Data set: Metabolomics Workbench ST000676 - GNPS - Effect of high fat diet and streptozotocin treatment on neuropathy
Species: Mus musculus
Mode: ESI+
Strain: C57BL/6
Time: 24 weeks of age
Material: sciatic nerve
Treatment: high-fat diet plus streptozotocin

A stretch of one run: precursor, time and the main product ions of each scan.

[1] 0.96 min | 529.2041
strong (>30%): 473.142 529.209
medium (5-30%): 409.178

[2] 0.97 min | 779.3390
strong (>30%): 437.194 365.137 779.350
weak (<5%): 606.566

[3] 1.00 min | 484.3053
strong (>30%): 484.305 88.113
medium (5-30%): 327.207 467.362
weak (<5%): 133.083 177.110 309.197

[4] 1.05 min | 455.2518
strong (>30%): 455.253
medium (5-30%): 59.062
weak (<5%): 283.282 282.278

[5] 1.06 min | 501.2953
strong (>30%): 501.295
medium (5-30%): 59.063 419.181 415.217
weak (<5%): 445.161 484.251 119.086 441.115 135.080 456.261

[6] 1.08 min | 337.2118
strong (>30%): 337.211 59.063
medium (5-30%): 187.109 133.065 159.116
weak (<5%): 279.089 119.084 144.090 216.943

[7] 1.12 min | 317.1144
strong (>30%): 282.250 317.114 300.261
medium (5-30%): 281.246 264.239 256.966 246.231 299.258 236.246
weak (<5%): 81.071

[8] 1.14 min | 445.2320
strong (>30%): 445.232 400.250
medium (5-30%): 59.062 199.072 300.167
weak (<5%): 399.260 386.239 428.309 400.218 386.227

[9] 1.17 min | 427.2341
strong (>30%): 59.063 119.084
medium (5-30%): 367.218 88.112 286.248 293.167 133.063 409.233 369.232 102.131

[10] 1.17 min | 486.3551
strong (>30%): 486.355 88.113
medium (5-30%): 399.248
weak (<5%): 441.223 469.252

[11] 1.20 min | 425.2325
strong (>30%): 133.065 291.158 425.233 187.113 159.116
medium (5-30%): 233.114 141.090 135.078 119.082 177.127

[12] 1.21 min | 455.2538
strong (>30%): 455.251 59.063
medium (5-30%): 119.085
weak (<5%): 314.231

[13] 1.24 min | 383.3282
strong (>30%): 383.330 301.141
medium (5-30%): 133.065 249.111
weak (<5%): 233.116 231.100 121.101 159.113

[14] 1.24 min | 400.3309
strong (>30%): 400.332 300.165
medium (5-30%): 299.162 249.112 199.072 133.065 233.116 200.075 383.189 383.281

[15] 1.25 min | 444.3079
strong (>30%): 399.248
medium (5-30%): 299.162 444.310 199.072 427.305
weak (<5%): 427.216

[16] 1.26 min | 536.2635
strong (>30%): 519.234 536.266
medium (5-30%): 393.082 449.147 105.071 279.123
weak (<5%): 337.029 399.194 418.096

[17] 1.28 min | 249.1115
strong (>30%): 133.064 249.113
medium (5-30%): 105.071
weak (<5%): 151.074

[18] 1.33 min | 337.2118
strong (>30%): 59.063 337.212
medium (5-30%): 279.091

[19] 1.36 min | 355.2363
strong (>30%): 355.239 59.064 221.117
medium (5-30%): 299.142 149.023 279.162 133.062 165.071 119.087 294.926

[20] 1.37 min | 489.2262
strong (>30%): 489.224
medium (5-30%): 59.063 472.274 416.215 249.113
weak (<5%): 119.085 250.118 133.063 415.206 120.089

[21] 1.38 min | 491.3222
strong (>30%): 491.325 431.174
medium (5-30%): 375.111 184.073 335.176 319.047
weak (<5%): 271.207 223.049 59.062 417.093

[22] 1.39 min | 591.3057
strong (>30%): 591.309
medium (5-30%): 574.401 448.272 292.236
weak (<5%): 59.062 133.087 470.157 531.208 589.418 504.215

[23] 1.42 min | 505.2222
strong (>30%): 505.224
medium (5-30%): 59.062 385.144 488.202 393.171 362.269
weak (<5%): 364.311 488.358 349.174 488.216

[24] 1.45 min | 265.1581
strong (>30%): 265.158 149.021 159.078
medium (5-30%): 131.085 247.157 247.241 91.056
weak (<5%): 205.092 133.063 115.055

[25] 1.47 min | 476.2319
strong (>30%): 431.174 476.229
medium (5-30%): 459.280 441.310
weak (<5%): 375.106

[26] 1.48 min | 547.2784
strong (>30%): 547.277
medium (5-30%): 530.378 59.062 184.071
weak (<5%): 119.084 383.137 185.077 292.232 291.241 383.155

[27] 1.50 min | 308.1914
strong (>30%): 267.162
medium (5-30%): 291.254 285.166
weak (<5%): 181.101

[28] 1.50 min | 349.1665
strong (>30%): 349.171 267.162
medium (5-30%): 308.181 285.176 331.949 331.199 314.923 195.126 296.922
weak (<5%): 289.157

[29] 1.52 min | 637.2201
strong (>30%): 637.212 517.359
medium (5-30%): 517.338 349.168 577.386 577.427 59.061 342.098 581.247 285.162

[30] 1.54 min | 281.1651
strong (>30%): 151.029 150.026 149.023 281.165
medium (5-30%): 207.089 206.087
weak (<5%): 205.086 121.027

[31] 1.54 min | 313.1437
strong (>30%): 149.022 91.054 313.146 205.083
medium (5-30%): 295.211 239.068
weak (<5%): 281.203 271.176 121.029

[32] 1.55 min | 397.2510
strong (>30%): 397.251 59.063
medium (5-30%): 133.065 135.082 207.095 119.086 263.130 119.026
weak (<5%): 379.318 165.086

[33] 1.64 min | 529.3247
strong (>30%): 529.321
medium (5-30%): 388.291 59.063
weak (<5%): 512.309 387.295 473.121 470.310 441.151 511.299 496.330

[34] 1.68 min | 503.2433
strong (>30%): 503.245 460.255
medium (5-30%): 340.296 59.063 459.249 105.073 339.285 120.965 486.291 444.270

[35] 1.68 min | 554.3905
strong (>30%): 496.340
medium (5-30%): 554.392 184.071 478.331

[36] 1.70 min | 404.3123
strong (>30%): 296.182 304.698 387.189 387.170 369.296 363.183 355.289
medium (5-30%): 369.351 363.082 105.068

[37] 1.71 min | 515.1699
strong (>30%): 515.173
medium (5-30%): 459.154 328.206
weak (<5%): 250.993 329.202 478.318 498.400 104.109 459.172 133.082

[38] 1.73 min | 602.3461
strong (>30%): 602.347
medium (5-30%): 557.292 544.334 119.086
weak (<5%): 421.201 539.279 466.191 541.200 485.273 324.222

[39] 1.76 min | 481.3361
strong (>30%): 340.292
medium (5-30%): 339.289

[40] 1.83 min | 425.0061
strong (>30%): 239.147 408.340 240.154
medium (5-30%): 133.085 407.336 89.061 177.111 408.248 134.090 195.126

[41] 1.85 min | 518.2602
strong (>30%): 459.246 518.262 457.201
medium (5-30%): 104.107 475.219 313.272
weak (<5%): 146.981

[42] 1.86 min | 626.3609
strong (>30%): 626.362 542.325
medium (5-30%): 544.336 590.349 608.356 485.263 572.335
weak (<5%): 463.218 276.062 188.091

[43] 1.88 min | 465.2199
strong (>30%): 235.148 331.146 465.220 220.126
medium (5-30%): 237.164 281.108 301.142 313.129 223.146 119.087

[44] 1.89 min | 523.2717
strong (>30%): 184.073 505.348
medium (5-30%): 523.265 185.075 104.107 59.063 521.691 125.000 105.110
weak (<5%): 340.290

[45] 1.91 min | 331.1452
strong (>30%): 235.147 220.124
medium (5-30%): 331.146 313.130 205.101 223.147 314.148

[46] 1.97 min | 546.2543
strong (>30%): 546.256
medium (5-30%): 518.252 457.203 487.267 503.214
weak (<5%): 321.209 444.217 161.963 486.270 179.982

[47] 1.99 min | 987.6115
strong (>30%): 987.603
medium (5-30%): 480.308 508.304 367.283
weak (<5%): 339.288 462.297 927.514 532.331

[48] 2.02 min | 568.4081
strong (>30%): 510.354
medium (5-30%): 568.407 184.073 492.341

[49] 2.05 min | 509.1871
strong (>30%): 368.286 509.184
medium (5-30%): 453.121 367.286 223.051 492.225 397.060

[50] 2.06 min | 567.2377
strong (>30%): 567.240
medium (5-30%): 59.063
weak (<5%): 526.240 510.360 526.265 508.285 482.260 532.331

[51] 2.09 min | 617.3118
strong (>30%): 532.337
medium (5-30%): 473.260 86.072 129.102
weak (<5%): 87.094 533.336

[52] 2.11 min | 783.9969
strong (>30%): 784.000 489.217
medium (5-30%): 506.239 433.150 377.088 532.338
weak (<5%): 104.107 539.780 473.267 492.355

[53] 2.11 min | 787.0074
strong (>30%): 532.335 787.011
medium (5-30%): 473.259 510.344 533.347
weak (<5%): 511.351 184.072 553.262 511.373

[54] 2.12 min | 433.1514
strong (>30%): 433.155 377.092
medium (5-30%): 321.029
weak (<5%): 335.178 244.998 416.216 223.051 147.118 279.115 147.019

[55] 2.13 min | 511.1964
strong (>30%): 184.073 511.198 493.349
medium (5-30%): 185.076 104.107 455.136 328.293 105.110 492.348 125.000

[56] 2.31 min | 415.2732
strong (>30%): 295.193
medium (5-30%): 355.217 119.086
weak (<5%): 313.203

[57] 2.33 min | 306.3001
strong (>30%): 107.071 289.273 89.061 306.297
medium (5-30%): 271.120
weak (<5%): 113.061 71.089

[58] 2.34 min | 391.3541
strong (>30%): 149.023
medium (5-30%): 391.352 167.032 279.163

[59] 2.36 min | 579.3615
strong (>30%): 301.141
medium (5-30%): 579.364 301.210

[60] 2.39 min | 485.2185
strong (>30%): 485.221 429.159
medium (5-30%): 223.053 324.324 279.110
weak (<5%): 373.094 427.389 271.201 297.129 241.061

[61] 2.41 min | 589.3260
strong (>30%): 589.327
medium (5-30%): 59.062
weak (<5%): 311.256 531.273 587.440

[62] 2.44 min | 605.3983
strong (>30%): 605.398
medium (5-30%): 327.227 301.142
weak (<5%): 547.360 545.224 545.398 488.270 488.304 487.273 561.242

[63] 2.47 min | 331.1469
strong (>30%): 235.147 220.123 331.145
medium (5-30%): 149.026 237.165 314.151 205.095 223.150 98.983 314.135

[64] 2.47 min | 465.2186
strong (>30%): 235.149 331.147 220.125
medium (5-30%): 237.163 311.314 293.305 223.148 447.301 361.214 281.099

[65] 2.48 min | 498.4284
strong (>30%): 498.428
medium (5-30%): 285.180 284.178 481.399 283.173 133.085
weak (<5%): 89.061 372.964 134.092 178.116

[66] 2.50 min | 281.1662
strong (>30%): 151.028 150.025 149.022 281.163
medium (5-30%): 207.090 205.085 206.085

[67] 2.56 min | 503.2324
strong (>30%): 377.089 503.230 321.026 433.154
medium (5-30%): 147.022 175.013
weak (<5%): 241.062

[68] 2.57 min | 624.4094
strong (>30%): 624.413
medium (5-30%): 59.062 461.271 607.322
weak (<5%): 520.281 526.287 562.318 504.326 465.231 459.217

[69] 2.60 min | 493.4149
strong (>30%): 493.416
medium (5-30%): 59.063 395.103
weak (<5%): 377.096 434.264 298.286 245.003 86.100 434.286 433.151

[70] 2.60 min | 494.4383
strong (>30%): 436.389 476.236
medium (5-30%): 155.118 172.142
weak (<5%): 167.998 476.191 476.360

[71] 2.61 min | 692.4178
strong (>30%): 675.384 692.418 577.523
medium (5-30%): 563.263 545.258 119.085

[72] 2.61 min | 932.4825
strong (>30%): 637.305 654.329
medium (5-30%): 932.480 581.236

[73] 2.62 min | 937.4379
strong (>30%): 937.439 659.287 301.142

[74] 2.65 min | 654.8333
strong (>30%): 637.302 581.241 638.308
medium (5-30%): 525.179 582.246 337.023 393.086

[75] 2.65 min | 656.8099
strong (>30%): 639.310 637.304 583.245
medium (5-30%): 656.805 581.238 640.308 582.239 527.176 654.328
weak (<5%): 638.309

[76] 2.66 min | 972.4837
strong (>30%): 637.303 654.330 972.477
medium (5-30%): 581.242 638.304

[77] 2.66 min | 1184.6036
strong (>30%): 531.272 1184.597
medium (5-30%): 548.300 397.199 637.305

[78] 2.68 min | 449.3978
strong (>30%): 449.395
medium (5-30%): 59.063
weak (<5%): 393.084 389.243 368.351 368.326 171.137 415.357 102.126 391.227

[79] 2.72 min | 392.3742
strong (>30%): 392.372 149.023 150.026
medium (5-30%): 279.159 167.034 280.161 168.036
weak (<5%): 195.126 357.302

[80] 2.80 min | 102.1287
strong (>30%): 60.047 102.128
medium (5-30%): 60.084

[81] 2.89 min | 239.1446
strong (>30%): 239.142 163.075
medium (5-30%): 197.092 105.034 127.051 155.047 180.980 154.088 59.052 169.097

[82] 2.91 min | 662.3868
strong (>30%): 662.393
medium (5-30%): 602.247 601.213 88.113
weak (<5%): 344.307 552.266 552.238 541.193 561.252 601.257

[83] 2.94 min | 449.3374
strong (>30%): 449.341 59.062
medium (5-30%): 431.352 295.329
weak (<5%): 431.302 368.354 363.231 389.244 59.088

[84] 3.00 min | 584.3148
strong (>30%): 584.315 539.258
medium (5-30%): 159.079 483.195 526.268
weak (<5%): 301.143 231.081 219.172 175.015 220.181

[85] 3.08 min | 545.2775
strong (>30%): 435.169 545.283
medium (5-30%): 229.003 183.040 379.109

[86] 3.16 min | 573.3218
strong (>30%): 573.322
medium (5-30%): 161.132 119.084 556.312 133.103 263.127
weak (<5%): 411.181 556.343 133.065 305.179

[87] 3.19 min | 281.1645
strong (>30%): 151.027 150.026 149.022
medium (5-30%): 281.166 207.090 206.088

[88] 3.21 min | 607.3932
strong (>30%): 607.388 323.227 301.139 329.239
medium (5-30%): 487.230 341.233
weak (<5%): 547.239

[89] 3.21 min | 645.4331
strong (>30%): 301.138 645.438
medium (5-30%): 367.283
weak (<5%): 301.075

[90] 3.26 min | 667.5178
strong (>30%): 667.517
medium (5-30%): 607.491 309.209 323.224
weak (<5%): 383.246 665.391 327.224

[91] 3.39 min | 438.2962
strong (>30%): 421.272 169.025 438.297
medium (5-30%): 113.000 393.288 397.293 378.135
weak (<5%): 421.357

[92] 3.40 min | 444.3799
strong (>30%): 444.377
medium (5-30%): 59.062 324.228 427.371 384.271
weak (<5%): 409.366 384.254 399.257 395.331 185.116

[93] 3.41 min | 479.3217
strong (>30%): 88.113
medium (5-30%): 89.116 59.063

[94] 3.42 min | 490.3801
strong (>30%): 455.337 100.112 313.273
medium (5-30%): 432.355 473.345 217.108 473.290
weak (<5%): 391.277 143.071

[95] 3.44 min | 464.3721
strong (>30%): 464.368 423.320 74.098
medium (5-30%): 447.109 207.034 223.069 292.297 429.097 429.081 446.377

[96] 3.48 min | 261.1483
strong (>30%): 98.975 226.144
medium (5-30%): 141.003 139.998 160.002 99.979 159.032 158.995 159.015 219.122

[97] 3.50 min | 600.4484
strong (>30%): 600.448
medium (5-30%): 541.323 177.090
weak (<5%): 415.261 415.239 133.083 565.465 598.537 583.430 496.193

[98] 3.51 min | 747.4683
strong (>30%): 618.316 674.374 562.253 506.190 730.444
medium (5-30%): 649.513 276.096 600.313 177.088 438.201

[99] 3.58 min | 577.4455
strong (>30%): 577.446 532.277
medium (5-30%): 568.929 413.263 119.086 173.153 398.204 133.066
weak (<5%): 531.261 59.052

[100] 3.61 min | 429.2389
strong (>30%): 429.235
medium (5-30%): 165.090 383.330
weak (<5%): 412.345 59.063 205.127 85.030 380.332 394.355

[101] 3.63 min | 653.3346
strong (>30%): 653.336 369.182
medium (5-30%): 447.168 636.330
weak (<5%): 597.271 181.024 541.150 580.276 621.303 597.234

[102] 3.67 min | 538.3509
strong (>30%): 387.252 521.314 177.090 397.352 480.260 119.085
medium (5-30%): 193.157 521.344 235.169 253.173

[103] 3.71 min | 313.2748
strong (>30%): 149.022 91.055 205.085
medium (5-30%): 313.273 257.267 239.070

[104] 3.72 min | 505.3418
strong (>30%): 505.339
medium (5-30%): 59.063 429.369 447.385
weak (<5%): 496.875 470.349 423.346 447.358 446.382 115.086

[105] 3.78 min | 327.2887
strong (>30%): 98.984 174.992 250.999 309.280
medium (5-30%): 251.044 215.023 152.063 228.092 286.170 229.098

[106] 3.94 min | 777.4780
strong (>30%): 777.489 648.325
medium (5-30%): 219.173 704.392 524.273 662.602 742.421 605.555 346.178
weak (<5%): 179.108

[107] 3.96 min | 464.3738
strong (>30%): 464.377 74.098
weak (<5%): 447.118 88.113 446.413 301.154 423.325 86.096 429.390

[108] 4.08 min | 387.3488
strong (>30%): 369.335 327.076
medium (5-30%): 85.065 173.124 301.143 267.265 59.062 328.082 156.064
weak (<5%): 285.270

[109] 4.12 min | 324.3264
strong (>30%): 324.325 149.022 279.159
medium (5-30%): 205.086
weak (<5%): 279.087 121.028

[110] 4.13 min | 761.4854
strong (>30%): 761.483 219.174
medium (5-30%): 744.455
weak (<5%): 688.399 179.105

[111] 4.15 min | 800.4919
strong (>30%): 800.495
medium (5-30%): 392.286 393.290 391.284 149.022
weak (<5%): 59.063 167.035 685.610 280.161 410.323

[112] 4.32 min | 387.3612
strong (>30%): 327.078 173.128 370.345 369.338 59.061
medium (5-30%): 301.141 370.374 156.068 346.306 328.081

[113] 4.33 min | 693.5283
strong (>30%): 693.529 414.268 578.523 415.272
medium (5-30%): 413.265 302.144 301.141 303.146
weak (<5%): 685.025 173.153

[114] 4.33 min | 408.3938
strong (>30%): 149.022 391.284
medium (5-30%): 167.032 279.161 408.392
weak (<5%): 261.146 113.132

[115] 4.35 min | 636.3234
strong (>30%): 619.293
medium (5-30%): 636.319 589.284

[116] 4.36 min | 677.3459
strong (>30%): 677.348
medium (5-30%): 617.182 59.063
weak (<5%): 602.413 413.272 287.120 579.576 133.086 104.109 287.160

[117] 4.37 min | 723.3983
strong (>30%): 723.401
weak (<5%): 59.061 715.033 706.487 173.152 714.558 625.501 441.197 665.325 413.273

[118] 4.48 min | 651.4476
strong (>30%): 651.447 416.252 198.086
medium (5-30%): 219.174 634.414 261.112
weak (<5%): 130.025 413.268 548.314
